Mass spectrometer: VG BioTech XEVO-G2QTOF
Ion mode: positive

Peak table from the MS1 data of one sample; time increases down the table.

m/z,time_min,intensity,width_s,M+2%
1132.966,0.82,2.8e2,1,-
1173.430,0.82,7.3e2,2,-
1302.377,0.82,7.3e2,1,32
210.883,0.82,6.6e2,2,-
1427.314,0.82,3.9e2,2,-
173.131,0.83,5.5e2,0,-
1383.330,0.83,4.2e2,1,-
1217.391,0.83,4.2e2,1,-
1092.456,0.83,4.2e2,1,-
1257.380,0.83,4.1e2,1,-
1260.385,0.83,4.1e2,1,-
920.551,0.83,3.7e2,1,-
1176.439,0.83,3.6e2,2,-
1130.483,0.83,3.3e2,1,-
795.613,0.83,3.2e2,1,-
923.553,0.83,4.8e2,2,-
1008.506,0.83,4.4e2,1,-
1174.926,0.83,3.2e2,1,-
967.525,0.83,3.1e2,1,-
968.514,0.83,3.8e2,1,-
1052.489,0.83,3.3e2,1,-
1132.431,0.83,4.9e2,1,-
884.541,0.83,3.8e2,1,-
1386.319,0.83,3.4e2,2,72
1220.404,0.83,4.0e2,1,-
455.973,0.83,3.9e2,1,-
487.797,0.83,3.7e2,1,-
884.527,0.83,3.0e2,1,-
548.693,0.84,7.6e2,1,-
214.839,0.84,6.2e2,1,-
800.576,0.84,5.1e2,1,-
716.614,0.84,7.1e2,1,-
319.879,0.84,6.0e2,1,-
718.620,0.84,5.6e2,1,-
603.769,0.84,3.9e2,1,-
601.769,0.84,6.3e2,1,-
235.913,0.84,5.6e2,1,-
351.881,0.84,3.4e2,1,-
718.601,0.84,3.3e2,1,-
970.483,0.84,3.0e2,1,-
433.845,0.84,2.9e2,1,-
754.594,0.84,2.9e2,1,-
464.737,0.84,7.8e2,1,-
632.666,0.84,7.3e2,1,-
634.651,0.84,7.3e2,1,-
382.763,0.84,6.5e2,1,-
390.914,0.84,4.7e2,1,-
550.693,0.84,4.4e2,1,-
249.041,0.84,4.0e2,1,-
464.714,0.84,3.1e2,1,-
319.874,0.84,7.8e2,1,-
418.732,0.84,6.7e2,1,-
517.808,0.84,5.3e2,1,-
306.947,0.84,5.0e2,1,-
333.889,0.84,4.4e2,1,-
298.810,0.84,4.3e2,1,-
331.871,0.84,3.3e2,1,-
571.765,0.84,3.0e2,1,-
153.951,0.84,2.8e2,1,-
448.748,0.84,3.1e2,2,-
247.911,0.85,6.9e2,1,-
374.905,0.85,5.0e2,1,-
380.057,0.85,2.8e2,2,-
224.986,0.85,5.0e2,1,-
195.974,0.85,4.3e2,1,-
554.664,0.85,3.7e2,1,-
207.206,0.85,3.4e2,1,-
360.108,0.85,2.9e2,1,-
383.843,0.85,3.3e2,1,-
209.957,0.85,3.8e2,1,-
383.071,0.85,3.0e2,1,-
223.972,0.86,6.0e2,1,-
350.779,0.86,5.9e2,1,-
114.894,0.86,4.1e2,1,-
292.818,0.86,2.9e2,1,-
486.710,0.86,6.9e2,1,-
221.024,0.86,5.8e2,1,-
106.050,0.86,5.3e2,1,-
312.826,0.86,4.9e2,1,-
167.021,0.86,4.2e2,1,-
382.080,0.86,2.9e2,1,-
350.764,0.86,4.6e2,1,-
366.960,0.86,3.0e2,1,-
214.057,0.86,5.5e2,1,-
174.134,0.86,3.6e2,1,-
176.891,0.86,7.5e2,1,-
472.875,0.86,6.5e2,1,-
348.764,0.86,6.2e2,1,-
474.876,0.86,3.4e2,1,-
132.061,0.86,3.0e2,1,-
249.036,0.87,7.2e2,2,-
181.071,0.87,3.4e2,1,-
87.043,0.87,3.0e2,1,-
329.001,0.87,3.9e2,1,-
434.916,0.87,3.8e2,1,-
116.036,0.87,3.1e2,1,-
325.113,0.87,4.8e2,3,-
132.065,0.87,2.8e2,2,-
279.048,0.88,7.0e2,3,-
310.828,0.88,5.2e2,1,-
221.028,0.88,7.7e2,3,-
472.833,0.88,3.8e2,1,-
328.128,0.88,3.5e2,1,-
113.071,0.88,3.1e2,2,-
131.034,0.88,2.9e2,1,-
115.086,0.88,5.2e2,1,-
532.855,0.88,2.9e2,1,-
118.086,0.89,5.6e2,2,-
335.072,0.89,3.0e2,2,-
181.067,0.89,2.8e2,1,-
309.895,0.89,3.0e2,1,-
430.939,0.89,6.1e2,3,-
285.012,0.89,3.0e2,1,-
304.156,0.90,3.6e2,1,-
204.087,0.90,5.7e2,5,-
173.020,0.90,4.5e2,4,-
369.916,0.90,3.4e2,1,-
411.925,0.90,7.2e2,2,-
483.780,0.90,4.4e2,2,-
445.829,0.90,3.1e2,1,-
332.965,0.90,7.2e2,2,-
512.020,0.90,3.0e2,2,-
243.026,0.90,6.3e2,2,-
197.962,0.90,3.8e2,1,-
467.886,0.91,6.4e2,2,-
295.938,0.91,4.3e2,2,-
313.946,0.91,5.2e2,2,-
130.964,0.91,4.7e2,1,-
174.883,0.91,3.0e2,1,-
241.888,0.91,4.2e2,1,-
331.888,0.91,3.6e2,2,-
197.959,0.91,3.1e2,1,-
207.009,0.91,3.0e2,0,-
130.967,0.91,5.2e2,2,-
483.771,0.91,4.1e2,2,-
128.950,0.92,4.5e2,2,-
131.050,0.92,3.9e2,1,-
158.961,0.92,3.2e2,3,-
353.083,0.92,5.5e2,1,-
323.075,0.92,4.6e2,1,-
114.973,0.92,3.6e2,2,-
241.893,0.92,3.6e2,2,-
259.902,0.92,6.5e2,2,-
293.067,0.92,3.0e2,2,-
117.073,0.92,4.8e2,1,-
166.084,0.92,3.8e2,3,-
517.002,0.93,3.2e2,0,-
411.918,0.93,2.9e2,1,-
592.993,0.93,3.5e2,2,-
335.980,0.93,3.2e2,1,-
486.025,0.93,2.9e2,1,-
147.075,0.93,5.6e2,1,-
293.063,0.93,3.8e2,1,-
306.003,0.93,7.7e2,3,-
591.986,0.93,7.0e2,2,-
115.037,0.93,5.6e2,1,-
458.190,0.93,4.9e2,1,-
889.033,0.93,3.5e2,1,-
486.041,0.93,3.4e2,1,-
143.127,0.94,3.3e2,1,-
723.197,0.94,6.6e2,2,-
271.081,0.94,5.2e2,2,-
219.024,0.94,4.0e2,1,-
217.049,0.94,3.1e2,1,-
384.080,0.94,4.5e2,3,-
558.091,0.95,7.1e2,1,-
523.187,0.95,4.8e2,2,-
426.163,0.95,4.8e2,1,-
410.019,0.95,4.7e2,2,-
194.074,0.95,3.9e2,2,-
491.181,0.95,3.3e2,2,-
486.032,0.95,3.3e2,2,-
189.040,0.95,6.3e2,2,-
95.049,0.95,5.4e2,1,-
124.039,0.95,4.2e2,2,-
370.083,0.95,6.4e2,2,-
175.109,0.95,6.3e2,2,-
712.201,0.95,4.3e2,1,-
405.013,0.95,3.3e2,1,-
378.029,0.95,2.9e2,1,-
302.136,0.95,5.3e2,2,-
187.109,0.95,4.5e2,2,-
70.065,0.95,4.5e2,2,-
405.003,0.95,3.7e2,1,-
476.172,0.95,3.3e2,1,-
150.981,0.95,4.5e2,2,-
345.129,0.95,4.0e2,1,-
302.131,0.95,3.8e2,1,-
136.062,0.95,3.8e2,2,-
157.013,0.95,3.6e2,3,-
113.022,0.95,3.4e2,2,-
839.136,0.95,3.1e2,1,-
307.085,0.96,6.3e2,1,-
349.068,0.96,4.1e2,1,-
361.136,0.96,4.1e2,1,-
426.156,0.96,3.6e2,1,-
168.988,0.96,6.6e2,1,-
739.158,0.96,6.4e2,2,-
294.002,0.96,6.3e2,2,-
442.157,0.96,4.5e2,3,-
